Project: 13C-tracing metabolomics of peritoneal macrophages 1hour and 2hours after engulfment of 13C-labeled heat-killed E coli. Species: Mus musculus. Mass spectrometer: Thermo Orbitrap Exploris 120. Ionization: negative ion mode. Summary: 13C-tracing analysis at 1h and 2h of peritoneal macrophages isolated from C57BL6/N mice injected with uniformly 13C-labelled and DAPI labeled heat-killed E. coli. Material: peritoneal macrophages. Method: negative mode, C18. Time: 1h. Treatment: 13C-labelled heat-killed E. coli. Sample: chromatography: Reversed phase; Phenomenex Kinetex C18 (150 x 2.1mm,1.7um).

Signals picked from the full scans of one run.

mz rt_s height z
745.559 164 1.2e5 -
753.626 164 2.5e5 -
780.569 164 1.3e5 -
538.397 164 1.2e5 -
631.365 164 1.1e5 -
446.171 164 9.7e4 -
275.049 164 9.4e4 -
845.632 164 9.2e4 -
430.216 164 8.7e4 -
844.607 164 8.0e4 -
422.150 164 8.0e4 -
129.056 164 7.6e4 -
481.331 164 7.0e5 -
315.210 164 2.9e5 -
611.329 164 1.8e5 -
344.170 164 1.6e5 -
315.254 164 1.5e5 -
166.994 164 1.1e5 -
89.024 164 1.0e5 -
542.300 164 8.6e4 -
382.264 164 8.4e4 -
101.024 164 8.0e4 -
503.209 164 4.4e5 -
329.249 164 3.7e5 -
134.897 164 2.8e5 -
65.260 164 2.4e5 -
375.221 164 2.0e5 -
97.328 164 1.8e5 -
443.234 164 1.8e5 -
127.341 164 1.6e5 -
160.868 164 1.4e5 -
818.592 164 1.4e5 -
187.098 164 1.3e5 -
527.254 164 1.0e5 -
80.975 164 1.0e5 -
443.268 164 9.9e4 -
682.547 164 8.5e4 -
83.394 164 8.1e4 -
341.044 165 9.9e4 -
327.180 165 9.4e4 -
846.561 165 9.1e4 -
168.989 165 9.0e4 -
394.299 165 2.4e5 -
367.222 165 1.1e5 -
125.900 165 1.1e5 -
515.362 165 1.0e5 -
473.271 165 7.0e4 -
369.268 165 6.6e5 -
571.112 165 1.6e5 -
573.108 165 1.5e5 -
525.357 165 1.1e5 -
443.233 165 1.6e5 -
734.436 165 1.2e5 -
740.538 165 7.4e4 -
536.406 166 1.1e5 -
771.533 166 1.0e5 -
115.004 166 8.7e4 -
657.457 166 7.2e4 -
291.067 166 7.1e4 -
367.246 166 3.4e5 -
417.172 166 9.7e4 -
842.592 166 8.4e4 -
760.513 166 1.1e5 -
471.264 166 9.6e4 -
275.059 166 8.7e4 -
91.317 167 3.6e5 -
415.306 167 2.6e5 -
665.316 167 2.0e5 -
127.341 167 1.7e5 -
681.542 167 1.3e5 -
575.248 167 1.1e5 -
125.900 167 1.1e5 -
687.579 167 9.8e4 -
790.539 167 9.5e4 -
365.280 167 6.8e5 -
91.816 167 1.3e5 -
715.423 167 9.7e4 -
112.015 167 9.4e4 -
114.020 167 8.8e4 -
509.382 167 3.7e5 -
83.170 167 1.6e5 -
363.249 167 9.5e4 -
80.975 167 9.1e4 -
791.564 167 8.8e4 -
75.506 167 7.2e4 -
369.268 167 6.1e5 -
83.058 167 3.6e5 -
448.187 167 1.1e5 -
467.232 167 9.7e4 -
793.580 167 9.7e4 -
517.278 168 4.2e5 -
733.433 168 1.8e5 -
278.055 168 1.6e5 -
97.328 168 1.4e5 -
513.302 168 1.3e5 -
764.523 168 1.3e5 -
738.508 168 1.3e5 -
547.235 168 1.2e5 -
769.516 168 9.9e4 -
457.275 168 9.0e4 -
369.241 168 8.7e4 -
365.250 168 7.5e5 1
571.513 168 5.9e5 1
660.381 168 2.0e5 -
596.348 168 1.9e5 -
255.088 168 1.4e5 -
192.083 168 1.2e5 -
812.544 168 1.1e5 -
337.205 168 1.0e5 -
127.841 168 9.5e4 -
847.443 168 1.1e5 -
542.301 168 1.1e5 -
481.115 168 1.0e5 -
72.607 168 7.6e4 -
451.292 168 7.2e4 -
341.225 168 2.4e5 -
635.544 168 1.8e5 -
680.477 168 1.4e5 -
615.359 168 9.8e4 -
393.278 168 8.7e4 -
546.241 168 8.3e4 -
687.981 169 1.2e5 -
91.816 169 9.4e4 -
389.326 169 3.4e5 -
587.356 169 2.8e5 -
447.244 169 1.3e5 -
161.914 169 8.4e4 -
714.428 169 7.8e4 -
365.250 169 6.4e5 -
311.296 169 4.1e5 1
641.591 169 1.6e5 -
736.487 169 1.2e5 -
612.384 169 8.5e4 -
381.241 169 7.5e4 -
369.268 169 6.9e5 -
529.297 169 1.1e5 -
580.360 169 1.0e5 -
471.263 169 9.2e4 -
65.482 169 7.8e4 -
762.584 169 7.4e4 -
801.565 170 5.4e5 1
291.067 170 1.1e5 -
311.981 170 1.0e5 -
725.532 170 1.0e5 -
682.547 170 7.9e4 -
275.049 170 9.2e4 -
240.077 170 7.6e4 -
365.280 170 6.7e5 -
267.233 170 1.8e5 -
97.328 170 1.6e5 -
425.071 170 7.0e4 -
391.262 171 5.8e5 1
415.307 171 1.3e5 -
351.203 171 1.2e5 -
740.537 171 1.1e5 -
173.046 171 1.0e5 -
89.024 171 8.2e4 -
593.259 171 7.5e4 -
661.376 171 2.1e5 -
127.341 171 1.7e5 -
365.292 171 1.2e5 -
724.988 171 1.1e5 -
411.288 171 1.1e5 -
313.165 171 9.9e4 -
834.528 171 8.8e4 -
536.406 171 8.7e4 -
365.232 171 8.4e4 -
457.275 171 8.2e4 -
480.310 171 6.0e5 1
556.318 171 1.5e5 -
839.564 171 1.3e5 -
533.420 171 8.7e4 -
420.153 171 3.0e5 -
767.519 171 2.9e5 -
732.439 171 2.3e5 -
293.180 171 1.7e5 -
448.187 171 1.3e5 -
446.171 171 1.2e5 -
836.541 171 1.2e5 -
623.215 171 1.2e5 -
525.357 171 9.4e4 -
650.521 171 8.4e4 -
278.188 171 8.2e4 -
435.164 172 1.1e5 -
443.269 172 1.0e5 -
253.217 172 9.9e4 -
366.222 172 9.8e4 -
847.564 172 9.4e4 -
800.554 172 9.0e4 -
398.258 172 8.8e4 -
166.994 172 8.6e4 -
161.914 172 8.0e4 -
125.900 172 7.9e4 -
504.211 172 7.1e4 -
365.251 172 6.5e5 1
538.397 172 8.4e4 -
369.268 172 6.2e5 -
365.285 172 3.0e5 -
123.902 172 2.8e5 -
511.334 172 1.5e5 -
